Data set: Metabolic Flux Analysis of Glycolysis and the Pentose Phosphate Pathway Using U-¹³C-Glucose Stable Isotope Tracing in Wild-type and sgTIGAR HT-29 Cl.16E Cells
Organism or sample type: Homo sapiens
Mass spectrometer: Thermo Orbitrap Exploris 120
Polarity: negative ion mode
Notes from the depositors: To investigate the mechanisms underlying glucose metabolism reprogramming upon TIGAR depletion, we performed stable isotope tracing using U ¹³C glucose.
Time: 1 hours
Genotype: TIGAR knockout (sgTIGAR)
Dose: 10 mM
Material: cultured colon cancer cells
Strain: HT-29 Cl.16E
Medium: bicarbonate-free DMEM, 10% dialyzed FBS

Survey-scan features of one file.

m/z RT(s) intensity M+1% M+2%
141.0170 7 2.0e6 - -
141.0170 10 2.1e6 - -
141.0170 15 2.0e6 - -
146.9660 16 4.2e6 0 -
409.3112 20 3.4e6 30 4
141.0170 20 2.3e6 - -
607.0699 20 3.1e6 31 84
433.1405 20 2.8e6 29 -
489.2774 20 2.4e6 35 6
623.0648 20 2.2e6 37 89
473.2825 21 4.9e7 30 5
485.2825 21 1.3e7 31 6
388.1554 21 1.2e7 26 4
343.1703 21 3.5e6 30 -
848.5346 21 3.1e6 49 17
434.2660 21 3.1e6 30 -
347.1288 21 3.0e6 22 -
374.2448 21 5.8e7 22 2
205.1598 21 2.3e6 13 -
141.0170 21 3.2e6 - -
404.1502 21 1.9e6 28 -
250.1449 21 1.9e6 - -
465.3044 22 1.2e7 30 4
473.2181 22 6.8e6 29 -
899.3462 22 2.9e6 48 55
461.0331 22 3.0e7 25 101
465.0271 22 9.1e6 21 12
365.2672 22 5.2e6 23 -
819.5183 22 4.2e6 45 17
479.2836 22 3.1e6 23 -
485.0775 22 2.4e8 24 62
283.2642 22 9.3e7 20 2
489.0714 22 2.3e7 26 4
709.3278 22 1.7e7 42 62
339.1998 22 1.6e7 20 4
488.0523 22 1.5e7 23 65
468.0622 22 7.6e6 24 67
707.3122 22 7.1e6 39 54
471.0621 22 3.3e6 19 48
329.2486 22 2.6e6 26 -
745.5023 22 2.5e6 - -
773.5332 22 2.0e6 - -
681.2964 22 2.6e7 35 66
325.1843 22 2.1e7 21 4
202.0788 22 8.0e6 15 -
223.0284 22 6.2e6 9 14
203.0866 22 4.9e6 - -
327.2330 22 3.9e6 21 -
305.2486 22 2.4e6 27 -
685.2890 22 2.4e6 42 -
239.0596 22 2.1e6 - -
737.2322 22 1.9e6 33 -
281.2486 23 3.5e7 21 -
289.0870 23 2.2e6 24 -
311.1687 23 2.0e7 18 5
265.1479 23 1.1e7 13 7
303.2330 23 7.3e6 24 -
337.2361 23 7.1e6 20 -
279.2330 23 3.5e6 - -
269.2486 23 3.1e6 - -
155.0270 23 2.5e6 - -
301.2173 23 3.1e6 22 -
267.2330 23 2.0e6 19 -
844.6072 23 6.8e6 51 17
842.5916 23 1.9e6 - -
255.2329 24 1.8e8 18 1
816.5760 24 1.6e7 50 -
253.2173 24 1.0e7 18 13
297.1530 24 7.8e6 18 5
746.5132 24 5.7e6 51 -
241.2173 24 5.4e6 15 -
249.1496 24 3.1e6 - -
722.5140 24 2.8e6 50 9
297.2435 24 2.3e6 - -
342.2471 24 2.3e6 - -
365.1394 24 2.2e6 30 -
748.5299 24 3.0e6 44 24
171.1390 25 1.3e7 10 -
227.2017 25 1.1e7 17 3
356.2628 25 3.3e6 24 -
762.5077 25 2.0e6 42 -
225.1860 25 2.0e6 16 -
776.5807 25 2.0e6 54 -
790.5604 25 1.7e7 45 13
788.5446 25 8.3e6 45 -
762.5286 25 6.8e6 46 -
720.4975 25 5.1e6 51 -
195.1389 25 1.9e6 15 -
328.2316 25 7.1e6 18 5
714.5079 25 2.1e6 - -
354.2471 25 2.0e6 28 -
269.2122 25 3.1e6 21 -
199.1704 26 6.7e6 11 -
138.0197 26 2.1e6 - -
271.2279 27 2.5e6 20 -
269.1312 27 1.1e7 16 1
171.1391 28 5.2e6 11 -
353.0489 28 2.7e6 20 4
241.0731 28 2.5e6 11 -
118.9926 29 2.7e6 - -
608.3570 29 3.1e6 - -
293.1759 29 5.4e6 18 -
236.1054 29 2.5e6 15 -
157.1234 30 2.4e7 10 1
580.3257 30 2.0e6 - -
141.0170 30 2.0e6 - -
554.2893 31 2.2e6 - -
187.0071 31 5.3e6 7 4
269.1395 31 2.0e6 18 -
143.1078 32 4.1e6 10 -
329.2334 32 4.2e6 22 -
528.2733 32 7.4e6 28 4
526.2576 32 6.6e6 26 -
552.2732 32 5.2e6 31 -
506.2888 32 4.7e6 26 4
758.4978 32 2.0e6 47 -
786.5292 32 1.9e6 45 -
209.1547 33 1.2e7 13 -
580.3620 33 1.2e7 30 -
582.3779 33 1.0e7 30 7
253.1445 33 5.9e6 14 -
478.2576 33 3.2e6 23 -
554.3463 33 2.2e7 28 4
552.3308 33 4.8e6 27 -
480.3096 33 3.4e6 21 4
303.0641 33 2.8e6 12 28
464.3146 33 2.2e6 27 -
242.1762 33 1.1e7 12 -
381.1918 33 7.0e6 20 -
478.2939 33 5.5e6 25 -
500.2783 33 5.4e6 28 4
524.2783 33 4.7e6 29 4
498.2627 33 4.5e6 26 -
436.2833 33 3.5e6 22 -
172.9914 33 3.0e6 6 -
514.3246 33 1.9e6 28 -
192.0488 33 9.1e6 13 5
289.1017 34 4.4e6 17 6
74.0070 34 3.3e6 - -
333.0915 34 2.5e6 16 -
418.0691 34 3.5e6 16 4
141.0170 35 2.3e6 - -
146.9660 43 2.4e6 - -
146.9660 46 2.6e6 - -
129.0558 52 2.0e6 - -
146.9660 55 3.1e6 - -
168.0666 58 5.6e6 0 1
150.0561 58 3.3e6 9 -
166.0510 58 2.4e6 9 1
146.9660 59 3.3e6 - -
183.0663 65 1.3e7 10 1
353.0489 66 6.9e6 21 5
146.9660 73 3.5e6 - -
141.0170 78 2.1e6 - -
146.9660 79 3.5e6 - -
141.0170 80 2.2e6 - -
146.9660 84 3.5e6 - -
141.0170 84 2.3e6 - -
146.9660 90 2.8e6 - -
141.0170 90 2.4e6 - -
141.0170 93 2.3e6 - -
211.9466 95 5.1e6 - -
244.8971 96 8.8e6 6 5
146.9660 96 8.7e6 - -
210.9498 96 7.1e6 16 2
161.9136 96 2.0e6 - -
209.9490 96 5.8e7 1 14
243.8993 96 2.6e7 0 38
198.9043 96 1.0e7 - -
146.9660 97 9.2e6 - -
141.0170 99 2.1e6 - -
141.0170 105 2.5e6 - -
141.0170 108 2.6e6 - -
141.0170 109 2.5e6 - -
151.0262 111 4.0e6 5 1
141.0170 114 2.7e6 - -
146.9660 118 2.8e6 - -
146.9660 120 2.8e6 - -
141.0170 123 2.9e6 - -
141.0170 123 2.9e6 - -
141.0170 128 3.0e6 - -
146.9660 132 2.3e6 - -
164.0717 132 4.3e7 10 1
147.0452 132 7.7e6 10 1
233.0779 132 2.2e6 11 3
351.1325 132 5.0e6 20 2
249.0493 132 2.8e6 11 -
246.0748 133 3.9e6 13 -
296.0736 133 2.8e6 10 3
269.0546 133 2.2e6 10 29
130.0874 137 5.9e6 4 -
130.0874 137 3.0e7 - -
146.9660 139 3.1e6 - -
283.1639 140 6.8e6 13 1
130.0874 140 8.8e7 0 -
131.0907 140 6.1e6 2 -
146.9660 140 3.3e6 - -
215.0649 140 2.0e6 8 2
212.0904 141 4.4e6 12 -
141.0170 144 2.9e6 - -
146.9660 145 2.6e6 - -
141.0169 145 2.9e6 - -
130.0874 148 9.2e6 - -
132.0125 149 3.4e6 3 -
130.0874 149 3.7e7 - -
132.0125 150 4.2e6 5 5
130.0873 150 6.1e7 - -
283.1639 151 3.3e6 14 -
130.0874 152 7.8e7 7 -
212.0904 152 2.9e6 - -
130.0874 153 6.3e7 - -
146.9660 153 2.8e6 - -
203.0826 153 1.3e7 12 1
233.0779 156 5.0e6 - -
130.0873 156 1.1e7 - -
143.0462 156 8.2e6 - -
233.0779 158 1.1e7 - -
143.0462 159 1.3e7 0 17
233.0779 159 1.2e7 10 1
296.0735 159 9.4e6 10 2
269.0546 159 6.4e6 10 34
238.0947 159 2.0e6 14 5
130.0874 160 6.3e6 8 -
152.0023 160 4.9e6 - -
152.0023 162 6.4e6 5 1
251.0972 162 2.4e6 12 5
281.1078 162 2.1e6 14 5
141.0170 162 3.6e6 4 -
148.0439 165 3.1e6 - -
146.9661 165 2.7e6 - -
148.0438 165 3.4e6 6 5
146.9660 166 2.7e6 - -
89.0244 168 2.1e7 4 -
92.0345 168 1.4e7 - -
92.0345 169 2.0e7 - -
146.9660 169 2.6e6 - -
88.0404 169 6.9e6 - -
201.0380 169 4.1e6 - -
90.0278 169 3.8e6 - -
89.0244 170 1.0e8 0 -
92.0345 170 3.4e7 - -
204.0481 170 2.2e6 - -
190.0520 170 2.1e7 5 1
193.0621 170 2.6e6 - -
80.9168 170 2.2e6 - -
78.9189 170 2.2e6 - -
187.0419 171 4.0e7 7 2
186.0456 171 1.0e7 - -
189.0556 171 5.6e6 5 -
303.0810 171 3.6e6 12 -
330.1171 171 2.5e6 16 -
218.1034 171 5.8e7 10 1
88.0404 171 1.1e7 4 -
90.0278 171 4.0e6 - -
201.0381 171 3.8e6 9 3
202.0788 171 2.3e6 - -
80.9168 171 2.1e6 - -
92.0345 172 3.2e7 - -
189.0556 172 5.3e6 - -
188.0453 172 2.7e6 - -
89.0244 172 1.0e8 0 1
146.9660 173 2.5e6 - -
89.0244 173 6.7e7 - -
146.9660 174 2.3e6 - -
89.0244 175 2.2e7 4 -
89.0244 176 1.4e7 - -
367.1053 177 2.8e6 14 3
215.0328 177 2.2e6 8 34
89.0244 179 8.9e6 - -
141.0170 179 3.6e6 - -
146.9660 182 2.6e6 - -
89.0244 182 4.9e6 - -
141.0170 183 3.6e6 - -
116.0717 184 2.5e7 5 -
198.0748 185 2.3e6 10 1
116.0717 186 3.2e7 5 -
116.0717 188 2.3e7 0 -
89.0244 190 3.2e6 - -
146.9660 190 2.8e6 - -
89.0244 191 2.5e6 - -
114.0561 192 5.4e6 - -
146.9660 192 3.3e6 - -
114.0561 193 1.1e7 - -
89.0244 194 2.8e6 - -
116.0717 195 3.6e6 - -
89.0244 195 2.8e6 - -
114.0561 196 2.1e7 0 5
89.0244 200 2.5e6 - -
146.9660 201 3.6e6 - -
265.0442 201 1.1e7 11 1
383.1224 201 6.4e6 19 2
405.1043 201 2.2e6 19 3
180.0666 201 3.8e7 8 1
163.0401 201 2.8e6 9 -
146.9660 202 3.7e6 - -
307.1122 202 1.9e6 17 6
181.0719 203 4.1e6 8 4
371.1366 203 2.9e6 14 4
141.0170 204 3.8e6 - -
209.9490 207 2.1e6 12 -
134.8947 207 1.5e7 - -
197.8079 207 2.7e6 6 56
195.8108 207 2.1e6 - -
162.8391 207 2.1e6 - -
134.8947 207 1.8e7 - -
165.8373 207 6.3e6 - -
163.8403 207 6.2e6 - -
92.9280 207 5.8e6 - -
136.8917 207 5.2e6 - -
160.8420 207 3.5e6 - -
220.0496 207 3.2e6 - -
135.8948 207 1.9e6 - -
167.8344 207 1.9e6 - -
221.0529 207 6.4e7 0 34
215.0328 207 1.5e7 7 34
379.1455 207 1.0e7 - -
373.1254 207 5.7e6 7 2
162.8424 207 5.0e6 - -
164.8396 207 4.7e6 - -
94.9251 207 4.3e6 - -
128.8922 207 3.6e6 - -
130.8892 207 3.4e6 - -
378.1492 207 2.8e6 - -
92.0345 207 2.2e6 - -
289.0499 208 3.0e6 - -
128.0353 209 4.5e7 - -
128.0353 210 7.8e7 - -
218.1034 210 2.4e6 - -
134.8948 211 4.0e6 - -
92.9280 211 2.3e6 - -
128.0353 211 1.3e8 6 1
128.8921 212 2.1e6 - -
165.8373 212 2.2e6 - -
92.9280 213 3.5e6 - -
128.0354 213 1.0e8 - -
128.8921 214 2.2e6 - -
146.0459 215 7.7e6 6 7
130.8893 215 3.8e6 13 42
116.0353 215 3.4e6 5 6
74.0248 215 2.5e6 - -
136.8917 215 4.0e6 - -
128.8922 216 3.6e6 - -
289.0500 216 3.0e6 - -
157.9082 216 1.9e6 - -
325.0267 216 2.7e6 14 34
162.8391 216 2.0e6 - -
92.9280 216 6.9e6 - -
289.0696 217 7.9e6 12 35
94.9251 217 5.2e6 - -
163.8403 217 8.3e6 - -
162.8425 217 6.9e6 - -
164.8396 217 5.9e6 - -
128.8922 217 3.7e6 15 105
167.8344 217 2.9e6 - -
155.9111 217 2.9e6 - -
157.9082 217 2.5e6 6 26
165.8373 217 8.1e6 - -
166.8350 217 2.6e6 - -
160.8420 217 2.4e6 6 -
268.8009 217 2.2e6 - -
223.0499 218 1.2e7 - -
215.0328 218 9.2e6 - -
82.9541 218 3.8e6 - -
217.0298 218 3.3e6 8 -
92.0345 218 2.9e6 - -
182.9301 218 2.8e6 - -
134.8947 218 2.1e7 - -
136.8917 218 7.6e6 - -
146.0459 218 5.8e6 - -
135.8948 218 2.6e6 6 37
197.8079 218 2.8e6 7 57
160.8421 218 2.4e6 - -
134.8947 218 2.2e7 - -
82.9541 218 2.7e6 - -
116.0354 219 2.5e6 - -
195.8108 219 2.1e6 - -
182.9301 220 5.2e6 14 44
209.9490 220 7.0e6 13 14
92.0345 220 2.9e6 - -
74.0239 221 2.7e6 - -
379.1455 222 2.4e7 1 3
92.0345 222 8.8e6 - -
378.1422 222 2.1e6 - -
373.1254 222 1.3e7 7 3
378.1491 222 6.2e6 - -
118.0412 222 4.1e6 - -
372.1289 222 3.2e6 - -
92.0344 222 1.1e7 - -
185.0762 222 6.5e6 - -
395.1053 222 4.3e6 8 2
123.0484 222 3.1e6 - -
389.0852 222 2.1e6 - -
89.0244 223 8.1e6 5 4
156.9908 223 5.4e6 - -
89.0429 223 3.1e6 - -
74.0239 223 7.6e6 - -
105.0379 223 3.6e6 - -
118.0412 223 6.5e6 - -
167.0657 223 2.1e6 - -
89.0244 224 6.0e6 - -
